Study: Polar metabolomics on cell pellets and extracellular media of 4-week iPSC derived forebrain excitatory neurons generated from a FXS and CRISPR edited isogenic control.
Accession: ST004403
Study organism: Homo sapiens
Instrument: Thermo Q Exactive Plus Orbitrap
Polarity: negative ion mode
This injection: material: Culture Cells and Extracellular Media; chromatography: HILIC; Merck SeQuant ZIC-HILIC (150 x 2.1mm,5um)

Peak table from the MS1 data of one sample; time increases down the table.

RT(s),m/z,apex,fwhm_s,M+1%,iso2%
661,156.056,9.6e4,41,-,-
661,199.062,9.3e4,10,-,-
661,147.030,9.1e4,15,-,-
661,203.057,9.0e4,12,-,-
661,158.035,8.0e4,10,-,-
661,132.019,7.9e4,9,-,-
662,148.051,6.3e5,44,-,-
662,157.051,5.2e5,25,-,-
662,121.040,4.7e5,26,-,-
662,119.024,2.3e5,10,-,-
662,144.056,2.3e5,44,-,-
662,146.071,2.0e5,44,-,-
662,116.024,1.8e5,44,-,-
662,214.073,1.5e5,28,-,-
662,175.024,1.5e5,20,-,-
662,213.089,1.2e5,28,-,-
662,134.071,1.1e5,26,-,-
662,205.073,1.0e5,10,-,-
662,203.093,9.4e4,42,-,-
662,174.078,9.3e4,29,-,-
662,165.077,8.9e4,29,-,-
662,191.093,8.4e4,10,-,-
662,213.078,8.2e4,12,-,-
662,160.062,7.7e4,9,-,-
666,225.089,1.1e5,3,-,-
666,136.949,8.9e4,86,-,-
669,224.916,9.7e4,86,-,-
672,131.035,6.4e5,13,-,-
672,136.051,5.5e5,12,-,-
672,92.024,5.5e5,19,-,-
672,82.028,5.0e5,25,-,-
672,78.958,3.6e5,20,-,-
672,108.019,3.3e5,15,-,-
672,110.035,3.0e5,45,-,-
672,164.046,1.6e5,15,-,-
672,152.046,1.6e5,19,-,-
672,166.061,1.4e5,31,-,-
672,94.003,1.2e5,7,-,-
672,114.018,1.2e5,22,-,-
672,140.046,1.1e5,15,-,-
672,117.020,1.1e5,12,-,-
672,147.030,9.8e4,15,-,-
672,160.062,9.5e4,16,-,-
672,76.003,9.2e4,6,-,-
674,158.943,1.3e5,89,-,-
674,134.071,9.3e4,19,-,-
677,176.941,9.5e4,90,-,-
680,91.029,7.0e5,7,-,-
680,131.035,6.0e5,7,-,-
680,136.051,4.6e5,7,-,-
680,146.054,7.6e4,16,-,-
681,74.992,1.9e5,80,-,-
681,135.030,8.6e4,17,-,-
682,76.969,6.5e5,46,-,-
688,78.958,2.9e5,7,-,-
690,96.968,6.0e5,129,-,-
690,83.024,5.8e5,7,-,-
694,136.051,3.1e5,9,-,-
694,74.992,2.1e5,29,-,-
694,216.089,9.0e4,12,-,-
696,201.078,8.3e4,12,-,-
697,87.044,3.8e5,17,-,-
697,74.023,3.5e5,64,-,-
697,114.018,9.2e4,15,-,-
697,315.849,8.1e4,28,-,-
698,78.958,2.8e5,6,-,-
700,131.035,2.6e5,6,-,-
700,214.073,8.3e4,12,-,-
701,76.969,6.2e5,7,-,-
703,234.872,4.1e5,36,-,-
703,128.034,3.8e5,187,-,-
703,236.870,2.6e5,34,-,-
703,318.849,1.2e5,26,-,-
704,242.873,2.6e5,38,-,-
704,162.893,1.0e5,33,-,-
704,114.018,8.4e4,10,-,-
706,240.871,6.6e5,35,-,-
706,238.870,4.9e5,33,-,-
706,237.871,4.4e5,35,-,-
706,239.871,2.4e5,36,-,-
706,316.848,9.7e4,26,-,-
709,76.969,5.8e5,6,-,-
709,214.073,7.5e4,7,-,-
710,136.051,3.5e5,17,-,-
710,131.035,3.3e5,7,-,-
710,175.062,1.9e5,13,-,-
710,93.008,1.7e5,22,-,-
710,160.051,1.2e5,7,-,-
710,133.040,1.2e5,7,-,-
710,177.077,1.2e5,16,-,-
710,146.035,1.1e5,13,-,-
710,190.073,9.0e4,22,-,-
710,178.062,8.2e4,6,-,-
710,150.030,7.8e4,13,-,-
710,134.071,7.7e4,25,-,-
714,121.028,3.7e5,73,9,-
714,122.966,1.3e5,121,-,-
717,186.078,1.9e5,6,-,-
717,144.056,1.3e5,6,-,-
717,198.078,1.3e5,7,-,-
717,172.062,1.3e5,4,-,-
717,149.046,1.3e5,6,-,-
717,173.046,1.2e5,4,-,-
717,116.024,1.1e5,4,-,-
717,228.089,9.2e4,3,-,-
717,164.046,8.6e4,29,-,-
719,76.969,5.7e5,6,-,-
719,74.992,2.2e5,15,-,-
723,145.051,6.7e5,10,-,-
723,91.029,6.6e5,44,-,-
723,122.035,4.7e5,12,-,-
723,82.029,4.4e5,51,-,-
723,92.024,4.3e5,10,-,-
723,134.035,3.7e5,12,-,-
723,108.019,2.8e5,10,-,-
723,124.051,2.6e5,12,-,-
723,90.008,2.6e5,10,-,-
723,175.062,2.6e5,9,-,-
723,110.035,2.5e5,10,-,-
723,107.024,2.5e5,12,-,-
723,150.066,2.3e5,12,-,-
723,93.008,2.2e5,9,-,-
723,149.046,1.8e5,9,-,-
723,187.062,1.6e5,12,-,-
723,125.035,1.6e5,12,-,-
723,202.073,1.5e5,12,-,-
723,138.066,1.5e5,12,-,-
723,166.061,1.3e5,9,-,-
723,177.078,1.3e5,10,-,-
723,116.024,1.3e5,9,-,-
723,216.089,1.1e5,9,-,-
723,173.046,1.0e5,10,-,-
723,150.030,1.0e5,10,-,-
723,190.073,1.0e5,10,-,-
723,138.030,1.0e5,10,-,-
723,134.071,9.7e4,10,-,-
723,152.046,9.6e4,12,-,-
723,123.019,9.3e4,9,-,-
723,108.056,9.2e4,12,-,-
723,135.030,9.2e4,9,-,-
723,120.019,9.2e4,9,-,-
723,98.035,8.8e4,6,-,-
723,114.019,8.8e4,13,-,-
723,178.062,8.3e4,9,-,-
723,132.019,8.0e4,7,-,-
723,160.062,7.6e4,7,-,-
725,162.959,3.3e5,119,-,-
726,246.930,9.6e4,84,19,20
728,132.056,6.6e5,13,8,-
728,148.051,4.6e5,12,-,-
728,131.035,4.4e5,10,-,-
728,120.056,3.1e5,12,-,-
728,121.051,3.1e5,12,-,-
728,133.051,2.9e5,12,-,-
728,118.040,2.9e5,12,-,-
728,130.040,2.6e5,12,-,-
728,157.051,2.5e5,12,-,-
728,171.067,2.4e5,12,-,-
728,159.067,2.2e5,10,-,-
728,147.067,1.9e5,12,-,-
728,162.066,1.9e5,12,-,-
728,189.078,1.8e5,10,-,-
728,160.051,1.6e5,9,-,-
728,228.932,1.5e5,87,-,-
728,172.062,1.2e5,10,-,-
728,119.024,1.2e5,10,-,-
728,146.035,1.1e5,9,-,-
728,173.082,1.1e5,13,-,-
728,164.046,1.0e5,10,-,-
728,146.071,9.6e4,12,-,-
728,188.057,9.2e4,9,-,-
728,201.078,9.2e4,9,-,-
728,214.073,9.0e4,10,-,-
728,174.067,7.8e4,9,-,-
728,225.089,7.7e4,9,-,-
729,76.969,6.1e5,10,-,-
729,180.957,2.1e5,84,-,-
730,78.958,2.4e5,90,-,-
735,166.054,4.4e5,120,-,-
736,145.051,6.5e5,7,-,-
736,136.051,5.0e5,6,-,-
736,131.035,4.9e5,7,-,-
736,92.024,4.0e5,6,-,-
736,107.024,2.4e5,6,-,-
736,149.046,1.7e5,6,-,-
736,177.077,1.5e5,7,-,-
736,123.019,1.1e5,6,-,-
736,135.030,9.4e4,4,-,-
736,114.018,9.0e4,15,-,-
736,228.089,7.6e4,4,-,-
738,87.044,4.0e5,42,-,-
738,121.028,3.7e5,32,-,-
741,154.946,5.6e5,86,-,-
744,76.969,6.4e5,22,-,-
744,232.925,2.3e5,193,-,-
745,209.009,1.6e5,17,-,-
745,165.018,1.2e5,26,-,-
746,131.035,2.4e5,6,-,-
751,203.088,2.1e5,26,-,-
751,230.076,9.9e4,23,-,-
